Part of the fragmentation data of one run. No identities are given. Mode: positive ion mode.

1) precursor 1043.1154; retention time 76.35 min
687.7436: 4%, 969.2366: 7%, 990.1189: 14%, 1007.2847: 5%, 1008.1476: 100%, 1025.1884: 17%
1026.1360: 39%

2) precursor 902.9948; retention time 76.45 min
590.6968: 4%, 603.5976: 20%, 646.9285: 3%, 884.5327: 3%, 885.3368: 29%, 886.0762: 100%

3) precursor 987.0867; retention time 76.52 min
282.2583: 3%, 422.4100: 2%, 603.5881: 7%, 631.9166: 3%, 659.8098: 4%, 687.8597: 6%
831.1284: 2%, 832.9962: 3%, 903.2557: 3%, 926.6561: 3%, 929.1082: 3%, 943.0193: 4%
952.1481: 6%, 967.7820: 3%, 969.1548: 43%, 970.1616: 100%

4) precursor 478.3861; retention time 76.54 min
125.1159: 3%, 165.0514: 3%, 168.0756: 5%, 171.1139: 3%, 227.0416: 4%, 235.2563: 5%
241.1211: 3%, 243.2620: 3%, 250.2050: 4%, 282.3518: 7%, 285.2979: 2%, 291.3515: 5%
293.2941: 3%, 317.2609: 2%, 360.1960: 3%, 363.4352: 4%, 371.1275: 3%, 372.7878: 4%
377.2868: 5%, 390.4138: 8%, 391.3174: 3%, 401.2865: 2%, 404.3987: 2%, 409.3719: 4%
418.2970: 10%, 420.3088: 14%, 433.4280: 10%, 434.2954: 2%, 443.2879: 4%, 446.4627: 10%
451.1623: 2%, 455.1649: 8%, 460.4093: 100%, 461.5056: 34%, 462.3569: 4%, 470.4740: 5%

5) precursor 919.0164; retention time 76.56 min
300.0226: 2%, 311.9338: 3%, 339.3419: 5%, 562.7084: 3%, 576.7391: 6%, 577.6858: 3%
590.8829: 7%, 592.8087: 2%, 603.7787: 2%, 604.9039: 3%, 605.7543: 3%, 619.6541: 5%
633.8968: 2%, 635.4651: 2%, 638.7503: 3%, 645.6498: 4%, 646.8970: 5%, 648.7466: 3%
661.9557: 3%, 663.0118: 6%, 664.9315: 3%, 681.0712: 7%, 718.7715: 3%, 733.5794: 5%
774.9445: 2%, 799.5187: 3%, 821.7645: 2%, 846.1564: 3%, 857.1990: 3%, 860.6582: 5%
863.5312: 2%, 872.9752: 9%, 900.0619: 8%, 901.1459: 43%, 902.0948: 100%, 910.5946: 4%

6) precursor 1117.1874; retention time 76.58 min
381.2676: 6%, 514.6576: 6%, 522.7634: 12%, 576.6385: 10%, 594.1777: 6%, 765.5146: 7%
780.4473: 10%, 828.9299: 7%, 864.7124: 13%, 883.8942: 8%, 920.6269: 6%, 984.5058: 6%
991.0812: 8%, 992.3528: 12%, 995.2148: 10%, 1010.3627: 16%, 1026.1915: 12%, 1029.2572: 34%
1033.0450: 7%, 1034.3113: 25%, 1040.4553: 6%, 1044.4307: 8%, 1046.2629: 14%, 1047.2462: 13%
1050.4216: 11%, 1052.3120: 26%, 1053.5359: 12%, 1054.2961: 11%, 1060.8906: 11%, 1064.2468: 42%
1068.4165: 16%, 1081.4031: 7%, 1082.4275: 46%, 1098.7279: 11%, 1099.3615: 100%, 1100.2943: 51%

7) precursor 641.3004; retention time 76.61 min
137.1396: 4%, 183.1751: 2%, 267.2271: 62%, 283.3285: 2%, 340.0444: 40%, 368.8119: 4%
384.4209: 4%, 449.2218: 2%, 510.6711: 2%, 524.5905: 19%, 528.6573: 3%, 568.3344: 2%
583.2179: 3%, 595.4839: 3%, 605.4576: 4%, 606.4609: 2%, 621.8563: 4%, 622.8832: 4%
623.7245: 38%, 624.3605: 100%

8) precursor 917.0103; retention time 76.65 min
577.8129: 2%, 605.3660: 4%, 871.0235: 2%, 881.9976: 4%, 898.4325: 7%, 899.1689: 28%
900.0311: 100%, 900.6501: 4%

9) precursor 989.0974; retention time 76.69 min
225.1968: 2%, 633.6332: 2%, 634.9862: 3%, 659.5812: 2%, 687.9297: 3%, 689.2740: 6%
715.7299: 2%, 717.0720: 3%, 733.3152: 4%, 787.9127: 2%, 919.1953: 3%, 926.1011: 3%
933.1034: 2%, 970.6229: 20%, 971.5427: 50%, 972.1779: 100%, 989.1022: 98%

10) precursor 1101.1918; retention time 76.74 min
233.2008: 2%, 551.6718: 3%, 619.7258: 3%, 633.9027: 3%, 689.7262: 8%, 692.0395: 4%
715.7148: 4%, 717.9035: 3%, 723.9443: 3%, 731.7676: 3%, 745.9410: 3%, 762.0407: 3%
799.9561: 4%, 801.8519: 9%, 804.0455: 3%, 833.0287: 2%, 862.6680: 4%, 877.0076: 3%
898.2320: 4%, 927.9435: 2%, 947.1614: 2%, 968.2653: 2%, 1015.6489: 3%, 1022.3217: 2%
1025.0616: 9%, 1038.2733: 5%, 1041.9612: 7%, 1043.6271: 3%, 1045.2255: 3%, 1048.2755: 35%
1048.9750: 3%, 1053.4570: 4%, 1066.3002: 63%, 1074.8654: 3%, 1083.2661: 50%, 1084.3688: 100%

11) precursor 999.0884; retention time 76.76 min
431.7912: 2%, 435.4221: 2%, 477.4323: 2%, 487.5377: 3%, 557.7695: 3%, 620.7563: 10%
631.7665: 4%, 633.7800: 3%, 662.7949: 3%, 711.8705: 3%, 715.9559: 7%, 772.9619: 4%
785.8740: 3%, 788.9295: 3%, 799.9395: 5%, 856.0469: 3%, 882.0721: 2%, 894.1895: 3%
901.2345: 22%, 915.1263: 13%, 925.1071: 9%, 927.4056: 2%, 939.1862: 5%, 940.0596: 4%
941.2111: 10%, 943.1707: 12%, 949.2711: 3%, 953.2398: 5%, 955.3544: 3%, 957.2908: 6%
963.4353: 22%, 964.2505: 32%, 967.2873: 7%, 981.2128: 91%, 982.2887: 100%, 990.3878: 2%

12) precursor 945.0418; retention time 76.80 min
225.2776: 2%, 281.1967: 2%, 926.3213: 7%, 927.5168: 53%, 928.1738: 100%

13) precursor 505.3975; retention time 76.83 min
95.0993: 6%, 109.1264: 5%, 123.1245: 8%, 161.1744: 4%, 174.1598: 6%, 177.1935: 8%
181.1330: 6%, 211.1656: 4%, 243.0497: 4%, 249.2863: 7%, 263.1544: 5%, 281.2602: 16%
289.0626: 4%, 304.2970: 4%, 309.3452: 6%, 335.2189: 4%, 361.3815: 10%, 362.1872: 4%
364.3077: 8%, 405.2647: 6%, 427.3129: 5%, 428.3645: 11%, 429.3358: 4%, 432.4177: 7%
435.4245: 4%, 445.9767: 11%, 447.3520: 28%, 449.7724: 5%, 460.6540: 7%, 462.5443: 11%
475.5808: 4%, 478.5537: 8%, 487.5603: 100%, 488.4843: 17%, 489.1393: 16%, 497.4948: 7%

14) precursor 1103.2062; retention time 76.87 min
1050.2767: 3%, 1067.2968: 9%, 1068.2856: 10%, 1085.2314: 100%, 1086.2450: 11%

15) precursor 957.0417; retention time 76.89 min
95.0852: 6%, 97.0997: 6%, 109.1017: 5%, 111.1162: 5%, 122.9481: 4%, 123.1164: 8%
126.1543: 4%, 167.9475: 4%, 184.0702: 5%, 191.1455: 4%, 237.0134: 3%, 314.9922: 4%
328.8886: 4%, 337.6974: 3%, 366.2933: 4%, 424.7103: 4%, 517.3940: 4%, 579.2208: 3%
597.2751: 5%, 615.2301: 5%, 650.7181: 5%, 656.4300: 5%, 750.8900: 4%, 902.2640: 4%
921.7522: 4%, 940.0263: 6%, 957.0419: 100%

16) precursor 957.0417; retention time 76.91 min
921.2274: 4%, 922.1644: 21%, 938.0243: 4%, 939.2572: 31%, 940.1016: 100%

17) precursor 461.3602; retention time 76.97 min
85.1037: 36%, 141.1008: 92%, 149.1285: 8%, 155.1440: 71%, 167.1021: 6%, 287.1765: 2%
289.1262: 100%, 302.1093: 8%, 303.1573: 91%, 307.2265: 33%, 321.2833: 36%, 402.7596: 3%
443.4131: 6%, 444.3677: 5%

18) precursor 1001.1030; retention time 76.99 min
396.3996: 2%, 595.0576: 3%, 747.8384: 3%, 865.9078: 2%, 903.0222: 5%, 965.0536: 4%
966.0390: 10%, 982.0823: 3%, 983.1484: 33%, 984.1042: 100%

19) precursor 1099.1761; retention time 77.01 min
265.2788: 3%, 297.3688: 4%, 429.7786: 2%, 535.6486: 3%, 563.6094: 3%, 591.7960: 2%
678.7109: 3%, 802.9138: 2%, 897.1597: 3%, 910.2405: 3%, 919.6873: 3%, 942.1272: 3%
970.3372: 3%, 986.3004: 3%, 1022.6322: 2%, 1027.1595: 3%, 1039.5273: 3%, 1040.2224: 3%
1043.2843: 4%, 1046.3367: 8%, 1054.1440: 2%, 1057.3932: 3%, 1063.5073: 8%, 1064.3162: 45%
1065.2903: 2%, 1069.2483: 3%, 1070.2736: 2%, 1081.2822: 40%, 1082.3414: 100%

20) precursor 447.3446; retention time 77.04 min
85.0835: 26%, 99.1035: 20%, 141.1319: 79%, 148.9603: 6%, 289.0947: 100%, 307.1630: 29%

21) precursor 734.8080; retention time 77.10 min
184.0730: 37%, 310.3462: 7%, 328.3564: 100%, 338.3776: 7%, 356.3879: 38%, 734.8101: 3%

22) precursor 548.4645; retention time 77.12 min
130.9079: 21%, 187.9065: 21%, 211.7781: 18%, 230.8597: 20%, 333.1498: 19%, 371.8745: 19%
408.1441: 23%, 447.7038: 24%, 448.2146: 21%, 464.4483: 24%, 490.3308: 100%, 495.3204: 23%

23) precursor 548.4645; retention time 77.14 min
124.1660: 6%, 158.9364: 6%, 193.1897: 8%, 229.1486: 5%, 234.1709: 13%, 262.2274: 6%
265.1753: 15%, 268.0956: 6%, 295.0533: 11%, 296.1827: 6%, 298.1081: 6%, 306.2473: 10%
339.3726: 6%, 348.3085: 15%, 361.1104: 6%, 403.2680: 6%, 424.7383: 7%, 431.3152: 5%
445.5039: 11%, 451.0306: 6%, 451.8325: 5%, 461.2797: 8%, 462.3821: 12%, 475.4105: 7%
488.5883: 7%, 490.3364: 71%, 491.2538: 22%, 492.5253: 6%, 501.4405: 14%, 503.2344: 9%
513.3706: 9%, 521.6214: 11%, 529.0298: 9%, 530.5341: 100%, 531.4639: 51%, 532.3793: 7%

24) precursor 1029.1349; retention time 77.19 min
300.2401: 4%, 314.3370: 3%, 660.8802: 2%, 866.1628: 4%, 938.3026: 4%, 969.2722: 4%
971.2225: 3%, 979.2270: 5%, 991.2313: 2%, 993.2606: 3%, 994.2919: 5%, 1010.9373: 25%
1012.0726: 100%

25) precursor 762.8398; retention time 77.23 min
124.9994: 5%, 184.0728: 100%, 185.0768: 9%, 186.0772: 3%, 254.2845: 2%, 272.2940: 95%
282.3138: 10%, 286.3076: 2%, 300.3251: 99%, 310.3459: 26%, 338.3773: 19%, 340.3920: 12%
352.3928: 4%, 356.3873: 21%, 436.4875: 2%, 506.5701: 3%, 632.6975: 2%, 674.7425: 2%
762.8422: 13%

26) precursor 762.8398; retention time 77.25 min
184.0500: 13%, 272.2900: 100%, 300.2875: 90%, 314.3833: 5%, 328.3409: 2%, 356.3798: 20%
440.4913: 3%, 524.6762: 3%, 566.6779: 4%, 577.6495: 4%, 590.7814: 2%, 608.7425: 3%
632.8535: 5%, 674.9357: 5%, 718.8647: 2%, 744.8160: 4%, 745.7395: 4%

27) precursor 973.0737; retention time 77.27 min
197.1956: 7%, 264.1913: 16%, 338.3551: 32%, 373.2722: 9%, 450.7338: 14%, 520.7303: 14%
594.7676: 12%, 608.9006: 7%, 617.3038: 9%, 628.7904: 12%, 648.1373: 14%, 661.8646: 8%
664.3569: 8%, 670.8390: 10%, 677.8934: 9%, 692.9822: 14%, 771.1412: 13%, 773.9507: 10%
796.8138: 8%, 797.6367: 9%, 829.2153: 11%, 875.2947: 10%, 901.2980: 8%, 907.2302: 7%
911.2323: 7%, 913.8281: 27%, 914.9650: 8%, 923.3816: 12%, 927.4899: 19%, 928.1340: 13%
935.4021: 7%, 938.0443: 29%, 939.0796: 12%, 944.1353: 12%, 955.1889: 82%, 956.3420: 100%

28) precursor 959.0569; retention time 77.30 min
631.7839: 3%, 646.7794: 15%, 647.8602: 8%, 941.1390: 43%, 942.1180: 100%

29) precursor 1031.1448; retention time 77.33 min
210.1548: 3%, 314.3252: 2%, 337.2925: 3%, 356.4170: 12%, 372.2839: 8%, 420.1356: 2%
631.9043: 2%, 666.4269: 2%, 675.8062: 4%, 768.6700: 2%, 786.4275: 3%, 900.9167: 3%
902.8389: 3%, 905.0137: 3%, 950.1390: 4%, 962.2625: 4%, 968.1813: 8%, 971.9495: 3%
981.8892: 2%, 995.8087: 4%, 1012.2501: 5%, 1013.1685: 36%, 1014.2030: 100%

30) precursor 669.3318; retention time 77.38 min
277.2136: 6%, 295.2579: 69%, 311.3259: 4%, 339.9615: 37%, 550.9081: 2%, 552.7619: 31%
610.5963: 2%, 611.7667: 3%, 612.7479: 3%, 634.9189: 2%, 636.4955: 2%, 646.1357: 2%
650.7537: 12%, 651.6334: 26%, 652.3470: 100%

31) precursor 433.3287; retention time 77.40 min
85.1174: 39%, 127.1403: 82%, 141.1164: 88%, 149.0248: 21%, 167.2104: 3%, 273.0178: 3%
274.1574: 8%, 275.1466: 100%, 289.1900: 96%, 293.2219: 23%, 307.2114: 27%, 319.0084: 6%
321.0210: 12%, 323.0153: 10%, 415.3195: 13%, 416.3896: 10%

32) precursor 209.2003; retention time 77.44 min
149.0223: 100%, 166.0621: 4%, 167.0045: 54%, 191.0589: 80%

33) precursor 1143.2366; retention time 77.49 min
248.2315: 7%, 326.2592: 8%, 343.3142: 6%, 486.1871: 9%, 525.4144: 4%, 565.3476: 8%
576.8456: 12%, 582.4449: 9%, 592.7455: 10%, 675.8104: 20%, 727.8645: 6%, 732.0403: 10%
749.8602: 11%, 756.8839: 7%, 771.8817: 5%, 891.6112: 27%, 897.3163: 8%, 922.3423: 9%
932.1041: 6%, 1012.1802: 5%, 1033.6117: 19%, 1035.4442: 9%, 1039.2755: 9%, 1046.2888: 8%
1056.2993: 13%, 1062.3445: 4%, 1069.3783: 5%, 1083.1201: 6%, 1087.4331: 11%, 1090.0956: 12%
1099.5616: 5%, 1107.0510: 16%, 1108.2675: 40%, 1109.5765: 6%, 1125.2615: 100%, 1126.1743: 53%

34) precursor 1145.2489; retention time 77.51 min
389.3403: 5%, 409.4857: 3%, 584.4185: 6%, 622.6992: 3%, 695.6308: 5%, 766.5728: 4%
848.8324: 3%, 873.9806: 3%, 885.8830: 3%, 890.8086: 7%, 891.6463: 5%, 893.0141: 10%
893.9457: 3%, 905.0692: 3%, 930.6359: 6%, 931.3671: 9%, 986.9728: 3%, 990.9806: 6%
1019.2670: 8%, 1023.4784: 4%, 1028.4694: 3%, 1048.3705: 5%, 1052.3123: 5%, 1057.2650: 4%
1073.5626: 3%, 1085.2285: 5%, 1089.3296: 3%, 1090.2871: 21%, 1096.4994: 8%, 1107.2998: 5%
1108.5709: 5%, 1110.3779: 8%, 1113.3057: 4%, 1127.4171: 100%, 1128.3646: 34%, 1143.0664: 15%

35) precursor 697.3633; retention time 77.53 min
305.3353: 17%, 323.3600: 100%, 329.2379: 3%, 339.9804: 33%, 513.2137: 2%, 552.8530: 5%
566.7869: 7%, 580.7952: 38%, 594.5075: 4%, 627.2285: 2%, 637.7264: 6%, 639.8740: 4%
641.9097: 2%, 661.8108: 2%, 669.0272: 2%, 678.2764: 5%, 679.0413: 10%, 679.8134: 33%
680.4612: 82%

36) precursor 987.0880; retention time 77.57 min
349.3882: 2%, 603.4919: 2%, 631.6771: 3%, 687.7201: 7%, 838.1738: 2%, 926.9670: 3%
931.2935: 3%, 941.2183: 2%, 949.3016: 3%, 950.4398: 3%, 952.1518: 2%, 953.1448: 2%
968.9226: 23%, 970.1057: 100%

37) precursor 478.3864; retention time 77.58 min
127.0831: 2%, 167.9541: 8%, 185.1747: 2%, 222.0626: 3%, 225.1054: 7%, 241.2051: 7%
243.2953: 6%, 251.1940: 6%, 267.1864: 4%, 279.2192: 5%, 300.1354: 3%, 310.2552: 2%
341.2879: 12%, 349.3140: 3%, 350.1145: 3%, 353.2200: 4%, 354.7752: 3%, 356.8067: 5%
366.3968: 3%, 378.3601: 3%, 391.2584: 4%, 402.3871: 6%, 408.4867: 3%, 419.3488: 7%
420.1006: 7%, 421.4392: 6%, 432.5104: 8%, 433.2955: 7%, 434.4661: 2%, 442.3538: 2%
443.2701: 20%, 446.3907: 21%, 460.4186: 100%, 461.3495: 76%, 462.5411: 8%

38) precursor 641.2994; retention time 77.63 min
249.2930: 3%, 267.2002: 32%, 284.2047: 4%, 339.9661: 22%, 524.4836: 4%, 583.5860: 3%
622.6033: 6%, 624.1445: 100%

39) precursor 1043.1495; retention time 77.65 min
211.2499: 4%, 225.2700: 4%, 294.2062: 4%, 417.3418: 3%, 434.4312: 4%, 522.5933: 3%
549.8994: 4%, 555.3281: 2%, 604.8837: 2%, 619.7518: 3%, 670.8685: 3%, 679.4594: 4%
687.7620: 3%, 715.6434: 4%, 720.6053: 2%, 774.0114: 3%, 775.9761: 3%, 790.5081: 3%
802.5417: 3%, 832.8224: 7%, 846.5588: 4%, 860.8120: 3%, 896.2791: 3%, 927.1180: 4%
945.3693: 6%, 970.2524: 6%, 984.6440: 4%, 987.5245: 5%, 1007.3416: 6%, 1008.2192: 21%
1009.8029: 2%, 1013.2462: 5%, 1023.4271: 8%, 1025.1991: 36%, 1026.2208: 100%, 1031.3704: 4%

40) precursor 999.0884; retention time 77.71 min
113.0234: 5%, 296.7777: 5%, 326.3535: 5%, 327.1104: 7%, 441.6981: 5%, 709.5168: 6%
723.0754: 6%, 955.7941: 7%, 999.0938: 100%

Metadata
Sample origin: Homo sapiens
Acquired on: LTQ Orbitrap Velos
Preparation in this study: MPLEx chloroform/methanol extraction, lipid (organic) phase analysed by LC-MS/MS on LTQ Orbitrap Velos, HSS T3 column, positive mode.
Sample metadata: treatment: icMERS-CoV infection; material: primary human microvascular endothelial cells; time: 0 h; method: lipidomics, positive mode, HSS T3 column, LTQ Orbitrap Velos; extract: MPLEx chloroform phase (lipids)
Data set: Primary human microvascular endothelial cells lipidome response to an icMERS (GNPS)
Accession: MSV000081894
